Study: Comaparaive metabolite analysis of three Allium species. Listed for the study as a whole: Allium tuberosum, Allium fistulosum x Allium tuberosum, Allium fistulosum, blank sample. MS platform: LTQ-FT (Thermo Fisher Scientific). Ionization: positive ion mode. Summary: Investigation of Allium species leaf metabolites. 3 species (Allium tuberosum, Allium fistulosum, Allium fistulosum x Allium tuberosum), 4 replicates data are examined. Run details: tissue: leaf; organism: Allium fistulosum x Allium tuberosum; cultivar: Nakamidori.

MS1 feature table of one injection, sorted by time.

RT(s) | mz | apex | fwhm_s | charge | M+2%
1331 | 224.012 | 7.2e4 | 12 | - | -
1331 | 142.097 | 6.0e4 | 26 | - | -
1331 | 453.233 | 2.3e4 | 10 | - | -
1331 | 945.315 | 2.2e4 | 14 | - | -
1331 | 610.306 | 1.5e4 | 61 | - | -
1333 | 269.102 | 9.5e4 | 7 | - | -
1333 | 232.559 | 4.8e4 | 5 | - | -
1333 | 431.155 | 3.3e4 | 9 | - | -
1333 | 419.191 | 2.3e4 | 23 | - | -
1334 | 428.064 | 4.7e4 | 9 | - | -
1334 | 249.206 | 3.3e4 | 12 | - | -
1334 | 539.616 | 2.5e4 | 25 | - | -
1336 | 241.075 | 3.8e4 | 12 | - | -
1336 | 436.218 | 3.1e4 | 9 | - | -
1336 | 473.110 | 3.0e4 | 9 | - | -
1336 | 208.082 | 1.7e4 | 38 | - | -
1338 | 609.217 | 5.8e4 | 11 | 1 | -
1338 | 812.419 | 1.7e4 | 33 | - | -
1340 | 757.198 | 6.4e4 | 7 | - | -
1340 | 985.394 | 5.1e4 | 13 | 1 | -
1340 | 190.071 | 2.0e4 | 18 | - | -
1341 | 518.112 | 3.7e4 | 14 | - | -
1341 | 610.295 | 2.1e4 | 35 | - | -
1343 | 236.184 | 2.9e4 | 11 | - | -
1343 | 395.191 | 1.9e4 | 9 | - | -
1343 | 451.218 | 1.5e4 | 16 | - | -
1345 | 1193.596 | 6.2e4 | 13 | 1 | -
1345 | 506.202 | 5.7e4 | 9 | - | -
1345 | 142.097 | 4.4e4 | 16 | - | -
1345 | 376.042 | 3.4e4 | 105 | - | -
1345 | 523.218 | 3.3e4 | 9 | - | -
1345 | 475.218 | 2.3e4 | 13 | - | -
1347 | 477.233 | 1.1e5 | 9 | 1 | -
1347 | 502.081 | 6.4e4 | 9 | - | -
1347 | 249.206 | 4.0e4 | 49 | - | -
1347 | 308.000 | 1.6e4 | 14 | - | -
1347 | 811.374 | 1.6e4 | 30 | - | -
1348 | 224.012 | 9.4e4 | 26 | - | -
1348 | 389.181 | 4.3e4 | 7 | - | -
1348 | 531.152 | 4.2e4 | 7 | - | -
1350 | 609.291 | 8.2e4 | 196 | - | -
1350 | 142.098 | 4.8e4 | 34 | - | -
1352 | 919.252 | 8.8e4 | 7 | 1 | -
1352 | 378.039 | 2.8e4 | 21 | - | -
1354 | 787.208 | 8.3e4 | 9 | 1 | -
1354 | 540.612 | 2.9e4 | 31 | - | -
1356 | 428.098 | 1.2e5 | 11 | - | -
1356 | 660.102 | 6.0e4 | 7 | - | -
1356 | 241.074 | 5.9e4 | 19 | - | -
1356 | 494.333 | 3.7e4 | 11 | - | -
1356 | 461.177 | 1.6e4 | 15 | - | -
1357 | 375.238 | 8.6e4 | 9 | - | -
1357 | 443.155 | 7.4e4 | 11 | 1 | -
1357 | 680.126 | 6.7e4 | 9 | - | -
1357 | 224.013 | 6.4e4 | 9 | - | -
1357 | 561.091 | 3.4e4 | 9 | - | -
1357 | 921.325 | 2.5e4 | 7 | - | -
1359 | 1131.451 | 2.8e4 | 9 | - | -
1359 | 758.569 | 2.1e4 | 79 | - | -
1361 | 178.035 | 6.9e4 | 8 | - | -
1363 | 1115.061 | 8.7e4 | 8 | - | -
1363 | 1106.515 | 6.6e4 | 8 | 2 | -
1363 | 401.974 | 3.7e4 | 16 | - | -
1363 | 810.935 | 3.7e4 | 115 | - | -
1363 | 579.207 | 2.9e4 | 8 | - | -
1365 | 491.970 | 4.6e4 | 8 | - | -
1365 | 469.354 | 3.9e4 | 136 | - | -
1368 | 224.012 | 6.8e4 | 6 | - | -
1368 | 502.080 | 6.5e4 | 14 | - | -
1368 | 491.176 | 6.2e4 | 14 | - | -
1368 | 241.075 | 4.4e4 | 12 | - | -
1368 | 1293.503 | 4.2e4 | 8 | - | -
1368 | 395.155 | 3.2e4 | 8 | - | -
1368 | 137.009 | 2.7e4 | 10 | - | -
1371 | 457.207 | 7.8e4 | 8 | - | -
1371 | 611.189 | 6.8e4 | 8 | 1 | -
1371 | 475.217 | 6.4e4 | 10 | - | -
1371 | 492.244 | 6.2e4 | 10 | - | -
1371 | 522.016 | 3.0e4 | 16 | - | -
1371 | 473.202 | 2.5e4 | 8 | - | -
1373 | 529.136 | 2.2e4 | 8 | - | -
1375 | 419.191 | 1.1e5 | 11 | - | -
1375 | 436.218 | 4.4e4 | 16 | - | -
1377 | 224.012 | 9.8e4 | 32 | - | -
1377 | 241.074 | 5.9e4 | 27 | - | -
1377 | 142.098 | 5.1e4 | 27 | - | -
1377 | 519.318 | 4.5e4 | 8 | - | -
1377 | 514.137 | 4.1e4 | 13 | - | -
1377 | 337.041 | 3.1e4 | 11 | - | -
1379 | 459.222 | 5.2e4 | 23 | - | -
1379 | 693.260 | 4.7e4 | 8 | - | -
1381 | 578.315 | 1.9e4 | 17 | - | -
1385 | 178.035 | 1.1e5 | 8 | - | -
1385 | 522.017 | 2.9e4 | 21 | - | -
1387 | 540.946 | 3.9e4 | 17 | - | -
1387 | 810.377 | 3.9e4 | 55 | 2 | -
1387 | 385.044 | 3.4e4 | 8 | - | -
1387 | 810.952 | 1.6e4 | 61 | - | -
1388 | 491.970 | 4.3e4 | 11 | - | -
1388 | 401.974 | 4.2e4 | 15 | - | -
1388 | 178.037 | 2.1e4 | 9 | - | -
1388 | 818.914 | 1.6e4 | 13 | - | -
1390 | 660.101 | 1.1e5 | 8 | - | -
1390 | 625.176 | 7.6e4 | 8 | - | -
1390 | 396.995 | 3.4e4 | 19 | - | -
1390 | 611.233 | 2.0e4 | 11 | - | -
1392 | 502.080 | 6.2e4 | 12 | - | -
1392 | 378.028 | 2.1e4 | 62 | - | -
1394 | 452.228 | 5.9e4 | 12 | - | -
1394 | 519.171 | 4.0e4 | 8 | - | -
1394 | 409.206 | 2.8e4 | 15 | - | -
1394 | 811.382 | 2.0e4 | 32 | - | -
1394 | 811.437 | 1.8e4 | 40 | - | -
1396 | 969.399 | 1.0e5 | 10 | 1 | -
1396 | 1132.421 | 7.0e4 | 12 | - | -
1398 | 509.199 | 2.3e4 | 13 | - | -
1398 | 431.118 | 2.2e4 | 20 | - | -
1398 | 541.281 | 2.1e4 | 20 | - | -
1398 | 198.185 | 1.7e4 | 51 | - | -
1400 | 810.399 | 7.8e4 | 153 | - | -
1400 | 810.090 | 4.8e4 | 11 | - | -
1400 | 809.839 | 4.3e4 | 11 | 2 | -
1400 | 609.241 | 1.5e4 | 31 | - | -
1402 | 1079.807 | 5.6e4 | 9 | - | -
1402 | 1080.140 | 5.4e4 | 9 | - | -
1402 | 142.098 | 4.6e4 | 17 | - | -
1402 | 337.041 | 4.0e4 | 11 | - | -
1402 | 306.999 | 3.4e4 | 22 | - | -
1402 | 354.068 | 3.4e4 | 9 | - | -
1402 | 309.998 | 1.6e4 | 9 | - | -
1404 | 275.026 | 3.5e4 | 16 | - | -
1404 | 810.125 | 3.0e4 | 11 | - | -
1404 | 818.413 | 2.0e4 | 20 | - | -
1405 | 419.191 | 6.8e4 | 9 | - | -
1405 | 346.132 | 3.4e4 | 24 | - | -
1405 | 496.218 | 3.3e4 | 7 | - | -
1407 | 224.012 | 1.2e5 | 32 | - | -
1407 | 1103.706 | 1.8e4 | 25 | - | -
1409 | 449.108 | 1.1e5 | 7 | - | -
1409 | 444.039 | 3.3e4 | 9 | - | -
1409 | 810.450 | 2.1e4 | 125 | - | -
1411 | 224.012 | 1.0e5 | 9 | - | -
1411 | 580.333 | 6.0e4 | 20 | - | -
1411 | 609.217 | 4.3e4 | 21 | - | -
1412 | 382.029 | 1.8e4 | 14 | - | -
1412 | 223.064 | 1.5e4 | 12 | - | -
1414 | 609.291 | 8.8e4 | 33 | 1 | -
1414 | 235.183 | 3.1e4 | 14 | - | -
1414 | 376.032 | 2.4e4 | 12 | - | -
1416 | 1214.619 | 3.1e4 | 11 | - | -
1416 | 558.920 | 1.9e4 | 21 | - | -
1416 | 812.421 | 1.9e4 | 19 | - | -
1419 | 810.871 | 2.1e4 | 8 | - | -
1419 | 242.074 | 1.7e4 | 14 | - | -
1419 | 387.015 | 1.7e4 | 16 | - | -
1421 | 335.160 | 4.1e4 | 8 | - | -
1421 | 810.937 | 3.5e4 | 24 | - | -
1425 | 208.082 | 2.0e4 | 31 | - | -
1427 | 142.098 | 6.5e4 | 33 | - | -
1429 | 532.677 | 7.3e4 | 10 | 2 | -
1429 | 969.243 | 3.4e4 | 9 | - | -
1431 | 807.349 | 1.2e5 | 8 | 1 | -
1431 | 241.074 | 1.0e5 | 53 | - | -
1431 | 512.156 | 1.0e5 | 12 | - | -
1431 | 1023.323 | 9.9e4 | 12 | 1 | -
1431 | 1022.316 | 7.9e4 | 9 | - | -
1431 | 388.161 | 7.0e4 | 9 | - | -
1431 | 996.337 | 6.8e4 | 8 | 2 | -
1431 | 995.863 | 6.5e4 | 8 | - | -
1431 | 986.431 | 6.5e4 | 10 | - | -
1431 | 266.233 | 4.7e4 | 77 | - | -
1431 | 376.033 | 4.3e4 | 16 | - | -
1431 | 275.027 | 3.0e4 | 12 | - | -
1431 | 466.080 | 2.7e4 | 12 | - | -
1431 | 195.088 | 2.3e4 | 67 | - | -
1433 | 544.128 | 4.8e4 | 22 | - | -
1433 | 249.206 | 4.8e4 | 69 | - | -
1433 | 190.072 | 3.5e4 | 35 | - | -
1433 | 512.177 | 2.8e4 | 10 | - | -
1433 | 460.227 | 2.6e4 | 12 | - | -
1433 | 1147.092 | 2.5e4 | 9 | - | -
1434 | 999.376 | 2.8e4 | 33 | - | -
1434 | 463.131 | 1.8e4 | 14 | - | -
1439 | 385.045 | 5.3e4 | 9 | - | -
1439 | 810.902 | 5.0e4 | 14 | - | -
1439 | 491.177 | 3.6e4 | 9 | - | -
1439 | 195.088 | 2.8e4 | 46 | - | -
1439 | 378.040 | 2.4e4 | 17 | - | -
1441 | 1212.641 | 1.2e5 | 9 | 1 | -
1441 | 885.487 | 3.9e4 | 7 | - | -
1441 | 376.027 | 1.5e4 | 59 | - | -
1443 | 1031.544 | 1.1e5 | 11 | 1 | 21
1443 | 625.269 | 1.0e5 | 9 | 2 | -
1443 | 142.098 | 5.6e4 | 36 | - | -
1443 | 645.795 | 3.3e4 | 11 | - | -
1443 | 1177.718 | 3.2e4 | 9 | - | -
1443 | 382.029 | 2.4e4 | 50 | - | -
1445 | 609.291 | 8.4e4 | 63 | - | -
1445 | 985.395 | 3.9e4 | 11 | 1 | -
1448 | 241.075 | 7.4e4 | 13 | - | -
1448 | 391.285 | 1.7e4 | 17 | - | -
1452 | 823.341 | 4.3e4 | 6 | - | -
1454 | 627.244 | 2.6e4 | 9 | - | -
1454 | 532.676 | 2.5e4 | 16 | - | -
1454 | 198.185 | 2.3e4 | 28 | - | -
1454 | 596.328 | 1.9e4 | 17 | - | -
1456 | 680.198 | 5.0e4 | 10 | - | -
1456 | 544.128 | 4.1e4 | 16 | - | -
1457 | 378.042 | 2.2e4 | 25 | - | -
1457 | 308.001 | 1.5e4 | 22 | - | -
1459 | 1047.509 | 4.4e4 | 8 | - | -
1461 | 556.184 | 3.9e4 | 8 | - | -
1461 | 1103.704 | 2.0e4 | 82 | - | -
1463 | 1121.410 | 5.9e4 | 10 | 1 | -
1463 | 558.585 | 2.6e4 | 12 | 3 | -
1463 | 419.191 | 2.0e4 | 17 | - | -
1465 | 611.168 | 2.2e4 | 15 | - | -
1467 | 457.207 | 3.0e4 | 12 | - | -
1467 | 302.020 | 2.0e4 | 42 | - | -
1469 | 823.340 | 4.1e4 | 13 | - | -
1469 | 818.413 | 1.8e4 | 21 | - | -
1475 | 241.074 | 9.1e4 | 15 | - | -
1475 | 445.249 | 2.1e4 | 9 | - | -
1477 | 480.280 | 9.7e4 | 9 | - | -
1477 | 1055.398 | 6.6e4 | 11 | 1 | -
1477 | 460.070 | 5.8e4 | 9 | - | -
1477 | 361.149 | 3.0e4 | 8 | - | -
1477 | 682.214 | 2.7e4 | 9 | - | -
1477 | 463.130 | 1.6e4 | 18 | - | -
1480 | 469.354 | 5.2e4 | 108 | - | -
1482 | 599.226 | 5.4e4 | 7 | - | -
1482 | 463.254 | 5.0e4 | 12 | - | -
1482 | 359.749 | 2.1e4 | 27 | - | -
1482 | 554.175 | 1.7e4 | 27 | - | -
1484 | 1057.412 | 3.9e4 | 7 | - | -
1485 | 249.206 | 4.3e4 | 85 | - | -
1485 | 811.437 | 2.0e4 | 120 | - | -
1485 | 811.374 | 1.6e4 | 83 | - | -
1487 | 1267.467 | 7.4e4 | 10 | - | -
1487 | 661.197 | 5.3e4 | 8 | - | -
1487 | 142.097 | 5.3e4 | 20 | - | -
1487 | 810.381 | 3.0e4 | 40 | - | -
1487 | 195.088 | 2.5e4 | 21 | - | -
1487 | 198.185 | 1.7e4 | 16 | - | -
1487 | 1267.425 | 1.7e4 | 14 | - | -
1489 | 533.129 | 3.4e4 | 21 | - | -
1489 | 654.240 | 2.9e4 | 7 | - | -
1490 | 475.160 | 4.6e4 | 10 | - | -
1490 | 178.036 | 4.4e4 | 14 | - | -
1490 | 607.203 | 2.7e4 | 9 | - | -
1490 | 550.156 | 1.7e4 | 15 | - | -
1492 | 1113.440 | 4.4e4 | 9 | - | -
1494 | 457.207 | 3.5e4 | 11 | - | -
1496 | 241.074 | 9.7e4 | 19 | - | -
1496 | 787.208 | 8.3e4 | 8 | - | -
1498 | 595.195 | 8.6e4 | 9 | - | -
1498 | 476.249 | 3.6e4 | 8 | - | -
1498 | 243.071 | 2.4e4 | 21 | - | -
1500 | 1219.611 | 5.5e4 | 8 | - | -
1500 | 391.160 | 2.3e4 | 9 | - | -
1501 | 563.140 | 7.7e4 | 26 | - | -
1501 | 661.196 | 5.8e4 | 10 | 2 | -
1501 | 658.085 | 1.7e4 | 15 | - | -
1504 | 1267.467 | 8.4e4 | 14 | 1 | 24
1504 | 610.295 | 2.9e4 | 78 | - | -
1505 | 461.238 | 4.1e4 | 15 | - | -
1505 | 515.157 | 3.1e4 | 8 | - | -
1505 | 580.166 | 3.1e4 | 31 | - | -
1505 | 811.384 | 1.6e4 | 15 | - | -
1507 | 539.623 | 2.5e4 | 11 | - | -
1507 | 242.074 | 1.9e4 | 49 | - | -
1509 | 335.160 | 4.0e4 | 7 | - | -
1509 | 544.127 | 3.8e4 | 17 | - | -
1509 | 491.176 | 2.5e4 | 13 | - | -
1509 | 811.106 | 1.6e4 | 30 | - | -
1511 | 554.169 | 2.7e4 | 7 | - | -
1511 | 302.020 | 2.6e4 | 25 | - | -
1513 | 142.098 | 4.9e4 | 18 | - | -
1513 | 810.876 | 2.9e4 | 76 | - | -
1515 | 810.399 | 8.2e4 | 143 | - | -
1515 | 386.015 | 6.4e4 | 99 | - | -
1515 | 333.104 | 3.1e4 | 121 | - | -
1515 | 810.860 | 2.6e4 | 49 | - | -
1516 | 241.074 | 1.1e5 | 30 | 1 | -
1516 | 306.999 | 4.6e4 | 123 | - | -
1516 | 427.042 | 4.0e4 | 102 | - | -
1516 | 812.419 | 2.0e4 | 70 | - | -
1520 | 997.430 | 1.0e5 | 9 | - | -
1520 | 315.093 | 6.3e4 | 57 | - | -
1520 | 419.191 | 4.5e4 | 7 | - | -
1520 | 810.341 | 3.1e4 | 37 | 2 | -
1520 | 486.140 | 3.0e4 | 7 | - | -
1520 | 431.081 | 1.9e4 | 11 | - | -
1522 | 473.111 | 1.1e5 | 9 | - | -
1522 | 436.218 | 1.0e5 | 17 | - | -
1522 | 1219.611 | 2.4e4 | 9 | - | -
1522 | 190.071 | 2.2e4 | 30 | - | -
1522 | 316.093 | 1.9e4 | 30 | - | -
1522 | 269.811 | 1.7e4 | 18 | - | -
1522 | 609.311 | 1.6e4 | 83 | - | -
1524 | 1091.437 | 3.0e4 | 9 | - | -
1524 | 208.082 | 2.2e4 | 32 | - | -
1524 | 215.848 | 1.6e4 | 13 | - | -
1526 | 1070.435 | 8.3e4 | 7 | - | -
1526 | 357.062 | 6.6e4 | 90 | - | -
1526 | 810.106 | 5.8e4 | 51 | 2 | -
1526 | 282.101 | 4.8e4 | 124 | - | -
1526 | 1071.100 | 3.5e4 | 7 | - | -
1526 | 302.020 | 2.1e4 | 24 | - | -
1527 | 1070.769 | 4.6e4 | 7 | - | -
1527 | 809.855 | 3.9e4 | 43 | - | -
1527 | 810.936 | 3.7e4 | 15 | - | -
1527 | 459.223 | 3.7e4 | 11 | - | -
1527 | 818.916 | 1.5e4 | 13 | - | -
1529 | 315.093 | 7.3e4 | 9 | - | -
1529 | 969.399 | 6.0e4 | 8 | - | -
1529 | 142.098 | 5.3e4 | 11 | - | -
1529 | 1105.385 | 4.2e4 | 13 | 1 | -
1529 | 461.238 | 3.7e4 | 8 | - | -
1529 | 1070.165 | 2.0e4 | 17 | 3 | -
1531 | 810.358 | 6.4e4 | 51 | - | -
1531 | 1159.334 | 4.5e4 | 8 | - | -
1531 | 419.191 | 3.9e4 | 25 | - | -
1533 | 386.040 | 3.3e4 | 12 | - | -
1533 | 1134.542 | 2.9e4 | 8 | - | -
1535 | 369.013 | 1.0e5 | 13 | - | -
1535 | 578.311 | 1.7e4 | 41 | - | -
1535 | 283.100 | 1.7e4 | 17 | - | -
1537 | 609.181 | 1.0e5 | 8 | - | -
1537 | 376.042 | 4.4e4 | 141 | - | -
1537 | 178.035 | 2.6e4 | 15 | - | -
1539 | 215.850 | 1.8e4 | 19 | - | -
1539 | 1120.729 | 1.8e4 | 11 | - | -
1541 | 224.185 | 1.8e4 | 25 | - | -
1541 | 215.848 | 1.6e4 | 10 | - | -
1543 | 810.935 | 3.1e4 | 21 | - | -
1545 | 609.291 | 9.8e4 | 77 | - | -
1545 | 456.129 | 5.2e4 | 8 | - | -
1545 | 282.101 | 4.8e4 | 17 | - | -
1545 | 1103.702 | 1.9e4 | 40 | - | -
1547 | 810.882 | 2.7e4 | 27 | - | -
1548 | 224.012 | 7.8e4 | 38 | - | -
1548 | 1159.334 | 4.5e4 | 9 | 1 | -
1548 | 539.604 | 1.7e4 | 15 | - | -
1550 | 1279.597 | 3.4e4 | 9 | - | -
1550 | 600.684 | 2.7e4 | 9 | - | -
1552 | 442.280 | 9.9e4 | 9 | 1 | -
1552 | 463.959 | 2.6e4 | 17 | - | -
1552 | 610.305 | 1.6e4 | 21 | - | -
1554 | 369.013 | 7.9e4 | 11 | - | -
1554 | 701.265 | 2.4e4 | 7 | - | -
1556 | 1133.538 | 2.0e4 | 13 | - | -
1560 | 195.088 | 2.2e4 | 22 | - | -
1562 | 459.223 | 1.2e5 | 10 | - | -
1562 | 486.270 | 7.9e4 | 10 | - | -
1562 | 554.168 | 4.7e4 | 8 | - | -
1562 | 441.212 | 3.4e4 | 8 | - | -
1562 | 563.140 | 3.4e4 | 17 | - | -
1563 | 419.191 | 5.2e4 | 11 | - | -
1563 | 476.249 | 4.8e4 | 7 | - | -
1563 | 461.238 | 4.6e4 | 7 | - | -
1563 | 198.185 | 2.0e4 | 19 | - | -
1565 | 436.218 | 6.2e4 | 9 | - | -
1565 | 473.111 | 5.6e4 | 9 | - | -
1565 | 401.181 | 2.3e4 | 7 | - | -
1567 | 810.884 | 2.5e4 | 14 | - | -
1567 | 376.032 | 2.4e4 | 22 | - | -
1567 | 223.064 | 2.4e4 | 35 | - | -
1567 | 611.168 | 2.1e4 | 12 | - | -
1567 | 308.000 | 1.6e4 | 31 | - | -
1569 | 451.648 | 3.9e4 | 5 | - | -
1571 | 315.093 | 7.3e4 | 46 | - | -
1571 | 236.184 | 5.8e4 | 29 | - | -
1571 | 558.920 | 2.4e4 | 40 | - | -
1572 | 379.038 | 7.3e4 | 304 | - | -
1572 | 807.273 | 4.4e4 | 10 | 1 | -
1572 | 807.398 | 2.4e4 | 8 | - | -
1577 | 609.240 | 1.6e4 | 21 | - | -
1579 | 224.012 | 6.6e4 | 7 | - | -
1579 | 377.041 | 5.8e4 | 359 | - | -
1579 | 541.281 | 3.1e4 | 10 | - | -
1579 | 558.586 | 2.9e4 | 14 | - | -
1579 | 818.914 | 1.6e4 | 41 | - | -
1581 | 142.098 | 4.7e4 | 40 | - | -
1581 | 1120.728 | 1.6e4 | 42 | - | -
1583 | 198.185 | 1.5e4 | 12 | - | -
1584 | 1101.662 | 1.9e4 | 32 | - | -
1586 | 378.029 | 2.0e4 | 78 | - | -
1586 | 554.176 | 2.0e4 | 27 | - | -
1588 | 508.090 | 1.1e5 | 10 | 1 | -
1588 | 430.171 | 5.8e4 | 10 | - | -
1588 | 395.134 | 2.8e4 | 8 | - | -
1589 | 637.204 | 3.8e4 | 6 | - | -
1589 | 810.883 | 2.2e4 | 14 | 2 | -
1589 | 308.001 | 2.0e4 | 8 | - | -
1589 | 610.305 | 1.6e4 | 30 | - | -
1591 | 807.381 | 7.8e4 | 8 | 1 | 19
1591 | 451.649 | 4.9e4 | 11 | 2 | -
1592 | 472.162 | 5.2e4 | 6 | - | -
1592 | 834.305 | 4.8e4 | 6 | 2 | -
